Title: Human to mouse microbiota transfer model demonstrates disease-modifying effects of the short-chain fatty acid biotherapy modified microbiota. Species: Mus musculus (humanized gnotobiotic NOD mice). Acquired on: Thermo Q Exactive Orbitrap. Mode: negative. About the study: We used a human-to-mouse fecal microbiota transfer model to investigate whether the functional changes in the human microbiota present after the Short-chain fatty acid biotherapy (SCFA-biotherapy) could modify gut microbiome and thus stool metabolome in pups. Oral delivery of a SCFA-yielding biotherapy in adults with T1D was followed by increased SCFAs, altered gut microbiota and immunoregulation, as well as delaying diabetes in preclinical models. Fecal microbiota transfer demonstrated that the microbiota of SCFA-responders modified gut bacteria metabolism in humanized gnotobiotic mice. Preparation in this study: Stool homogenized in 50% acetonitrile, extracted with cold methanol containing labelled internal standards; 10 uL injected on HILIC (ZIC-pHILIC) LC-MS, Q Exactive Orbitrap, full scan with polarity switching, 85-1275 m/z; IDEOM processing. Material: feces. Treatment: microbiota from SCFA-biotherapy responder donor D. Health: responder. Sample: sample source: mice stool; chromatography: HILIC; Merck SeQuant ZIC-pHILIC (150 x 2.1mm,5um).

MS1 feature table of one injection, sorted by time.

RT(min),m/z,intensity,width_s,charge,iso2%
7.91,201.023,3.9e5,9,-,-
7.91,233.045,3.7e5,13,-,-
7.91,215.129,3.5e5,24,-,-
7.91,453.214,3.2e5,7,-,-
7.93,251.103,1.5e6,22,-,-
7.93,349.152,1.1e6,16,-,-
7.93,253.108,1.0e6,15,-,-
7.93,554.140,9.6e5,17,-,-
7.93,196.072,4.3e5,9,-,-
7.93,120.054,4.2e5,5,-,-
7.93,118.041,3.5e5,8,-,-
7.94,267.146,7.3e5,20,-,-
7.94,116.934,3.8e5,44,-,-
7.94,353.135,3.6e5,18,-,-
7.94,184.044,3.6e5,11,-,-
7.96,262.086,1.2e6,13,-,-
7.96,236.093,7.1e5,21,-,-
7.96,174.097,6.2e5,8,-,-
7.96,174.049,5.5e5,19,-,-
7.96,414.087,4.9e5,24,-,-
7.96,247.028,4.5e5,40,-,-
7.96,179.083,4.5e5,10,-,-
7.96,397.172,4.1e5,16,-,-
7.96,332.062,3.6e5,6,-,-
7.96,242.221,2.9e5,8,-,-
7.97,181.018,2.6e6,14,-,-
7.97,318.167,8.0e5,39,-,-
7.97,358.198,4.8e5,40,-,-
7.97,328.152,4.4e5,11,-,-
7.97,406.198,4.3e5,15,-,-
7.97,349.023,3.7e5,11,-,-
7.97,278.067,3.6e5,34,-,-
7.97,289.566,3.6e5,7,-,-
7.97,396.102,3.6e5,15,-,-
7.97,302.060,3.5e5,8,-,-
7.97,315.122,3.3e5,24,-,-
7.99,403.124,6.4e5,20,-,-
7.99,163.040,5.9e5,16,-,-
7.99,313.141,5.7e5,26,-,-
7.99,253.217,3.9e5,9,-,-
7.99,300.108,3.8e5,6,-,-
7.99,202.595,3.2e5,6,-,-
7.99,229.035,2.8e5,6,-,-
7.99,200.065,2.6e5,8,-,-
8.00,437.157,4.8e5,7,-,-
8.00,298.092,4.7e5,13,-,-
8.00,182.082,4.3e5,27,-,-
8.00,113.036,4.2e5,25,-,-
8.00,301.107,3.7e5,20,-,-
8.00,112.985,3.6e5,22,-,-
8.00,262.072,3.2e5,10,-,-
8.02,301.056,2.7e6,15,-,-
8.02,328.086,1.8e6,18,-,-
8.02,238.035,1.4e6,10,-,-
8.02,261.098,6.8e5,25,-,-
8.02,211.008,4.3e5,51,-,-
8.02,421.184,4.0e5,15,-,-
8.02,373.113,3.8e5,25,-,-
8.02,333.098,3.7e5,14,-,-
8.02,300.073,3.4e5,35,-,-
8.02,274.141,3.2e5,15,-,-
8.02,335.124,2.7e5,7,-,-
8.03,212.033,2.5e6,14,-,-
8.03,144.045,2.0e6,13,-,-
8.03,258.145,1.9e6,59,-,-
8.03,190.070,1.5e6,19,-,-
8.03,288.156,1.2e6,40,-,-
8.03,316.082,1.2e6,15,1,-
8.03,125.900,7.3e5,138,-,-
8.03,193.098,6.1e5,18,-,-
8.03,609.767,5.2e5,23,-,-
8.03,194.046,4.4e5,34,-,-
8.03,280.095,4.3e5,13,-,-
8.03,375.178,3.3e5,15,-,-
8.03,315.072,3.3e5,9,-,-
8.03,227.076,3.2e5,13,-,-
8.05,154.981,5.2e5,32,-,-
8.05,595.130,4.4e5,15,-,-
8.05,325.141,4.4e5,23,-,-
8.05,231.077,4.2e5,10,-,-
8.05,282.029,4.0e5,10,-,-
8.05,305.614,3.5e5,20,-,-
8.05,85.029,2.9e5,13,-,-
8.05,433.161,2.8e5,11,-,-
8.06,675.389,1.2e6,24,-,-
8.06,297.061,1.0e6,18,-,-
8.06,186.060,7.5e5,16,-,-
8.06,359.146,6.1e5,30,-,-
8.06,221.013,5.6e5,13,-,-
8.06,311.104,5.4e5,20,-,-
8.06,333.028,5.0e5,26,-,-
8.06,116.050,4.6e5,11,-,-
8.06,326.088,4.5e5,23,-,-
8.06,610.234,4.2e5,14,-,-
8.06,172.040,3.5e5,11,-,-
8.06,342.150,2.6e5,17,-,-
8.08,272.076,1.3e6,17,-,-
8.08,361.129,7.4e5,21,-,-
8.08,210.016,7.0e5,48,-,-
8.08,381.192,6.8e5,25,-,-
